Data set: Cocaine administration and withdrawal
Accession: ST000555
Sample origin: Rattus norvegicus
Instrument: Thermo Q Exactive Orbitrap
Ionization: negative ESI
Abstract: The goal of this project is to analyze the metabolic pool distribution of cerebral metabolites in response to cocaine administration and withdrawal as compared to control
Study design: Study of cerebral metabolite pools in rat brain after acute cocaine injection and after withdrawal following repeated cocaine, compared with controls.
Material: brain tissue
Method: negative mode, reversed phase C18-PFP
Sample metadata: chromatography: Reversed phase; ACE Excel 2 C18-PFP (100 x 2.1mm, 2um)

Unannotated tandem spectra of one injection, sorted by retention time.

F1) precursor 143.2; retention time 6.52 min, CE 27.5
| m/e | Rel. Int. |
| :-: | :-: |
| 97.0 | 11 |
| 99.0 | 61 |
| 100.0 | 6 |
| 102.7 | 14 |
| 111.1 | 6 |
| 114.1 | 12 |
| 125.0 | 45 |
| 143.0 | 999 |

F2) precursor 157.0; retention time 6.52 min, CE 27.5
| m/e | Rel. Int. |
| :-: | :-: |
| 71.1 | 14 |
| 84.9 | 12 |
| 95.1 | 10 |
| 99.0 | 7 |
| 111.0 | 7 |
| 112.2 | 10 |
| 113.0 | 83 |
| 139.0 | 34 |
| 157.0 | 999 |

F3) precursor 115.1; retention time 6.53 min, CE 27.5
| m/e | Rel. Int. |
| :-: | :-: |
| 70.9 | 11 |
| 97.0 | 12 |
| 114.9 | 999 |

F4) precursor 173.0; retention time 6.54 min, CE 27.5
| m/e | Rel. Int. |
| :-: | :-: |
| 110.9 | 47 |
| 129.1 | 64 |
| 131.0 | 70 |
| 154.0 | 51 |
| 154.9 | 999 |

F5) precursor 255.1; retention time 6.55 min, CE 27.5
| m/e | Rel. Int. |
| :-: | :-: |
| 235.9 | 77 |
| 236.9 | 999 |
| 238.1 | 45 |
| 245.9 | 133 |
| 254.9 | 204 |

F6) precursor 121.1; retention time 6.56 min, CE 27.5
| m/e | Rel. Int. |
| :-: | :-: |
| 76.9 | 56 |
| 93.1 | 14 |
| 120.9 | 999 |

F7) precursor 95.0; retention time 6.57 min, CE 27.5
| m/e | Rel. Int. |
| :-: | :-: |
| 94.9 | 999 |

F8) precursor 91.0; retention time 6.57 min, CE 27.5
| m/e | Rel. Int. |
| :-: | :-: |
| 59.0 | 33 |
| 71.0 | 77 |
| 75.0 | 15 |
| 89.0 | 28 |
| 90.9 | 999 |

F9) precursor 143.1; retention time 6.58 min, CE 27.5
| m/e | Rel. Int. |
| :-: | :-: |
| 97.0 | 5 |
| 99.1 | 18 |
| 125.0 | 32 |
| 143.0 | 999 |

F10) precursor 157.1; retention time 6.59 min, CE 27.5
| m/e | Rel. Int. |
| :-: | :-: |
| 94.9 | 6 |
| 97.0 | 8 |
| 113.0 | 47 |
| 114.1 | 5 |
| 139.0 | 59 |
| 157.0 | 999 |

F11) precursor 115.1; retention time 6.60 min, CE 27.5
| m/e | Rel. Int. |
| :-: | :-: |
| 71.0 | 7 |
| 97.0 | 18 |
| 115.0 | 999 |

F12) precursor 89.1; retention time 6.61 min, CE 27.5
| m/e | Rel. Int. |
| :-: | :-: |
| 88.4 | 297 |
| 89.1 | 999 |

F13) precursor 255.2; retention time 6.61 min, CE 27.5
| m/e | Rel. Int. |
| :-: | :-: |
| 193.2 | 44 |
| 210.8 | 78 |
| 236.0 | 100 |
| 236.9 | 999 |
| 238.2 | 48 |
| 255.1 | 300 |

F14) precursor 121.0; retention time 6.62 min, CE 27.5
| m/e | Rel. Int. |
| :-: | :-: |
| 76.9 | 29 |
| 121.0 | 999 |

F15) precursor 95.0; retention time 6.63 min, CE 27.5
| m/e | Rel. Int. |
| :-: | :-: |
| 94.9 | 999 |

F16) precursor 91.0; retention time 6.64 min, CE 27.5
| m/e | Rel. Int. |
| :-: | :-: |
| 59.0 | 20 |
| 71.0 | 39 |
| 89.0 | 47 |
| 90.9 | 999 |

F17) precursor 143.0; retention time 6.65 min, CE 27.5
| m/e | Rel. Int. |
| :-: | :-: |
| 60.9 | 6 |
| 75.1 | 6 |
| 80.9 | 10 |
| 98.0 | 11 |
| 99.1 | 29 |
| 100.0 | 5 |
| 101.0 | 6 |
| 112.9 | 10 |
| 114.0 | 7 |
| 124.1 | 9 |
| 125.0 | 45 |
| 143.0 | 999 |

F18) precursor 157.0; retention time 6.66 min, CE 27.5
| m/e | Rel. Int. |
| :-: | :-: |
| 101.1 | 9 |
| 112.9 | 66 |
| 114.1 | 6 |
| 127.0 | 9 |
| 129.1 | 7 |
| 139.0 | 61 |
| 157.0 | 999 |

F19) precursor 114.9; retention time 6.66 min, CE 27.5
| m/e | Rel. Int. |
| :-: | :-: |
| 70.9 | 11 |
| 96.9 | 10 |
| 115.0 | 999 |

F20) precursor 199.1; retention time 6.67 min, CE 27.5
| m/e | Rel. Int. |
| :-: | :-: |
| 83.0 | 26 |
| 97.0 | 32 |
| 119.1 | 20 |
| 127.2 | 37 |
| 137.1 | 269 |
| 152.1 | 28 |
| 154.9 | 495 |
| 155.9 | 30 |
| 165.3 | 29 |
| 173.2 | 24 |
| 181.0 | 494 |
| 181.7 | 23 |
| 182.7 | 77 |
| 199.1 | 999 |

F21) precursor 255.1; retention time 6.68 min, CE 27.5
| m/e | Rel. Int. |
| :-: | :-: |
| 210.0 | 41 |
| 211.0 | 42 |
| 236.9 | 999 |
| 237.9 | 71 |
| 246.2 | 99 |
| 246.9 | 94 |
| 254.9 | 248 |

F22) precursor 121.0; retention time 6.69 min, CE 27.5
| m/e | Rel. Int. |
| :-: | :-: |
| 77.0 | 31 |
| 78.0 | 9 |
| 120.9 | 999 |

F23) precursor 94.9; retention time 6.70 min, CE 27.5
| m/e | Rel. Int. |
| :-: | :-: |
| 94.1 | 99 |
| 94.9 | 999 |

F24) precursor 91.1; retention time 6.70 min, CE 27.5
| m/e | Rel. Int. |
| :-: | :-: |
| 59.0 | 38 |
| 70.9 | 41 |
| 88.9 | 29 |
| 90.9 | 999 |

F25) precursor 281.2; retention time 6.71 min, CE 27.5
| m/e | Rel. Int. |
| :-: | :-: |
| 121.1 | 187 |
| 164.1 | 206 |
| 181.2 | 267 |
| 205.8 | 341 |
| 236.8 | 999 |
| 254.9 | 452 |
| 258.5 | 204 |
| 263.0 | 839 |
| 263.9 | 297 |
| 268.0 | 281 |
| 270.5 | 144 |
| 271.9 | 129 |
| 272.5 | 165 |
| 281.2 | 176 |

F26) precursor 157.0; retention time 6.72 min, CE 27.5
| m/e | Rel. Int. |
| :-: | :-: |
| 97.1 | 8 |
| 99.0 | 7 |
| 101.1 | 15 |
| 101.9 | 5 |
| 112.9 | 70 |
| 128.9 | 8 |
| 138.1 | 13 |
| 139.1 | 56 |
| 157.0 | 999 |

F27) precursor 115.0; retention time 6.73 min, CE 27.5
| m/e | Rel. Int. |
| :-: | :-: |
| 59.1 | 7 |
| 70.1 | 8 |
| 70.9 | 15 |
| 96.9 | 8 |
| 115.0 | 999 |

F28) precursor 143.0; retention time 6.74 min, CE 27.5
| m/e | Rel. Int. |
| :-: | :-: |
| 70.9 | 6 |
| 97.1 | 7 |
| 98.0 | 14 |
| 99.0 | 34 |
| 113.3 | 13 |
| 114.0 | 8 |
| 115.1 | 11 |
| 125.0 | 46 |
| 143.0 | 999 |

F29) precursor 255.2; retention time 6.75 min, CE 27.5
| m/e | Rel. Int. |
| :-: | :-: |
| 211.1 | 47 |
| 236.9 | 999 |
| 237.9 | 57 |
| 245.3 | 85 |
| 246.3 | 74 |
| 255.1 | 178 |

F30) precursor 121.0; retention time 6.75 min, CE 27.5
| m/e | Rel. Int. |
| :-: | :-: |
| 77.1 | 39 |
| 93.1 | 11 |
| 120.9 | 999 |

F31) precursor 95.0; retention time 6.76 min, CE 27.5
| m/e | Rel. Int. |
| :-: | :-: |
| 93.9 | 74 |
| 94.9 | 999 |

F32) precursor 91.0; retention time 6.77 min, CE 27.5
| m/e | Rel. Int. |
| :-: | :-: |
| 59.1 | 40 |
| 70.9 | 59 |
| 89.1 | 10 |
| 91.0 | 999 |

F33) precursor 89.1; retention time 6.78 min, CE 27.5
| m/e | Rel. Int. |
| :-: | :-: |
| 59.0 | 6 |
| 61.0 | 1 |
| 88.8 | 999 |

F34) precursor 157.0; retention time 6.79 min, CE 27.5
| m/e | Rel. Int. |
| :-: | :-: |
| 101.0 | 14 |
| 113.1 | 42 |
| 138.1 | 11 |
| 139.0 | 55 |
| 157.1 | 999 |

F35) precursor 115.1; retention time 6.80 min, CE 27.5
| m/e | Rel. Int. |
| :-: | :-: |
| 71.0 | 28 |
| 97.2 | 19 |
| 114.9 | 999 |

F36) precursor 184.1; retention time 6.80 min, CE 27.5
| m/e | Rel. Int. |
| :-: | :-: |
| 57.2 | 117 |
| 89.0 | 572 |
| 101.1 | 393 |
| 109.1 | 101 |
| 123.0 | 115 |
| 125.0 | 91 |
| 137.1 | 204 |
| 139.0 | 774 |
| 140.1 | 203 |
| 141.0 | 256 |
| 155.2 | 156 |
| 165.0 | 999 |
| 166.0 | 341 |
| 167.2 | 125 |

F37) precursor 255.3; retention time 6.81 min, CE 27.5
| m/e | Rel. Int. |
| :-: | :-: |
| 197.1 | 67 |
| 211.0 | 48 |
| 235.9 | 70 |
| 237.0 | 999 |
| 238.1 | 93 |
| 245.9 | 126 |
| 247.0 | 160 |
| 255.1 | 163 |

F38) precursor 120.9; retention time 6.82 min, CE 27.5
| m/e | Rel. Int. |
| :-: | :-: |
| 76.9 | 40 |
| 93.0 | 5 |
| 121.0 | 999 |

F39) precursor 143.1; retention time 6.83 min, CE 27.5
| m/e | Rel. Int. |
| :-: | :-: |
| 86.9 | 6 |
| 97.0 | 15 |
| 98.2 | 19 |
| 99.1 | 41 |
| 99.9 | 15 |
| 101.0 | 14 |
| 112.1 | 6 |
| 113.1 | 18 |
| 114.1 | 7 |
| 115.0 | 10 |
| 124.0 | 6 |
| 125.1 | 18 |
| 143.1 | 999 |

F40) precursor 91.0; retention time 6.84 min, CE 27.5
| m/e | Rel. Int. |
| :-: | :-: |
| 59.0 | 26 |
| 61.0 | 6 |
| 71.0 | 66 |
| 88.9 | 20 |
| 91.1 | 999 |

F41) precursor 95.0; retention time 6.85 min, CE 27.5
| m/e | Rel. Int. |
| :-: | :-: |
| 94.9 | 999 |

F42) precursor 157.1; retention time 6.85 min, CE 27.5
| m/e | Rel. Int. |
| :-: | :-: |
| 111.0 | 11 |
| 112.9 | 114 |
| 129.0 | 7 |
| 137.9 | 7 |
| 139.0 | 37 |
| 140.0 | 7 |
| 142.1 | 6 |
| 157.0 | 999 |

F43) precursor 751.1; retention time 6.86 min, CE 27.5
| m/e | Rel. Int. |
| :-: | :-: |
| 653.8 | 89 |
| 694.9 | 459 |
| 708.8 | 563 |
| 710.8 | 265 |
| 712.9 | 999 |
| 714.3 | 108 |
| 732.6 | 418 |
| 735.1 | 138 |
| 742.9 | 321 |

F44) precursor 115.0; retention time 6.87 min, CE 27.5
| m/e | Rel. Int. |
| :-: | :-: |
| 71.0 | 14 |
| 97.0 | 5 |
| 115.0 | 999 |

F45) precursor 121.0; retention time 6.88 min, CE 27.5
| m/e | Rel. Int. |
| :-: | :-: |
| 77.0 | 28 |
| 121.0 | 999 |

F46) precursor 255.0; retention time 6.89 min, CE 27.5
| m/e | Rel. Int. |
| :-: | :-: |
| 210.2 | 40 |
| 236.8 | 999 |
| 246.0 | 149 |
| 255.0 | 199 |

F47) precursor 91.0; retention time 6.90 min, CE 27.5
| m/e | Rel. Int. |
| :-: | :-: |
| 59.1 | 33 |
| 70.9 | 54 |
| 74.9 | 6 |
| 89.1 | 16 |
| 90.9 | 999 |

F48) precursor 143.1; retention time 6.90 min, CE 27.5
| m/e | Rel. Int. |
| :-: | :-: |
| 81.0 | 6 |
| 84.9 | 8 |
| 87.0 | 6 |
| 98.3 | 16 |
| 99.1 | 55 |
| 100.1 | 20 |
| 111.0 | 9 |
| 124.4 | 21 |
| 125.1 | 16 |
| 143.1 | 999 |

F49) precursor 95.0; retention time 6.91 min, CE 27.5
| m/e | Rel. Int. |
| :-: | :-: |
| 94.0 | 68 |
| 95.0 | 999 |

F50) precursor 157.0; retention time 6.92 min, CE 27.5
| m/e | Rel. Int. |
| :-: | :-: |
| 112.0 | 9 |
| 112.9 | 65 |
| 113.9 | 9 |
| 117.1 | 5 |
| 129.1 | 20 |
| 137.9 | 6 |
| 139.0 | 77 |
| 157.0 | 999 |

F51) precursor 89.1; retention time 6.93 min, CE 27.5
| m/e | Rel. Int. |
| :-: | :-: |
| 61.1 | 6 |
| 89.0 | 999 |

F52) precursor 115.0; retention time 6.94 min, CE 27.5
| m/e | Rel. Int. |
| :-: | :-: |
| 70.9 | 16 |
| 97.1 | 11 |
| 115.0 | 999 |

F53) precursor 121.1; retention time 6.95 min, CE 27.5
| m/e | Rel. Int. |
| :-: | :-: |
| 77.0 | 30 |
| 77.9 | 6 |
| 120.9 | 999 |

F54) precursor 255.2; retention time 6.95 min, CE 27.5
| m/e | Rel. Int. |
| :-: | :-: |
| 100.1 | 46 |
| 196.0 | 43 |
| 197.0 | 46 |
| 211.1 | 57 |
| 236.1 | 200 |
| 237.0 | 999 |
| 238.0 | 109 |
| 239.2 | 57 |
| 245.1 | 46 |
| 245.9 | 90 |
| 247.0 | 100 |
| 255.0 | 267 |

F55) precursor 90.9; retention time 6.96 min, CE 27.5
| m/e | Rel. Int. |
| :-: | :-: |
| 59.0 | 45 |
| 71.0 | 56 |
| 88.9 | 18 |
| 91.0 | 999 |

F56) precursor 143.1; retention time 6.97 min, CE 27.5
| m/e | Rel. Int. |
| :-: | :-: |
| 86.0 | 10 |
| 98.6 | 22 |
| 99.3 | 55 |
| 114.1 | 7 |
| 115.1 | 7 |
| 123.9 | 6 |
| 124.9 | 60 |
| 143.0 | 999 |

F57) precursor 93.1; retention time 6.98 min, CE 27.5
| m/e | Rel. Int. |
| :-: | :-: |
| 92.1 | 14 |
| 92.9 | 999 |

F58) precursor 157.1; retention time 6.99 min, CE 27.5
| m/e | Rel. Int. |
| :-: | :-: |
| 95.0 | 7 |
| 100.9 | 9 |
| 113.1 | 67 |
| 129.0 | 8 |
| 138.1 | 7 |
| 139.1 | 70 |
| 157.0 | 999 |

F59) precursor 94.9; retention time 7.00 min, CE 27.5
| m/e | Rel. Int. |
| :-: | :-: |
| 94.2 | 122 |
| 95.0 | 999 |

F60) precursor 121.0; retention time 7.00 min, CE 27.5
| m/e | Rel. Int. |
| :-: | :-: |
| 76.9 | 43 |
| 120.9 | 999 |
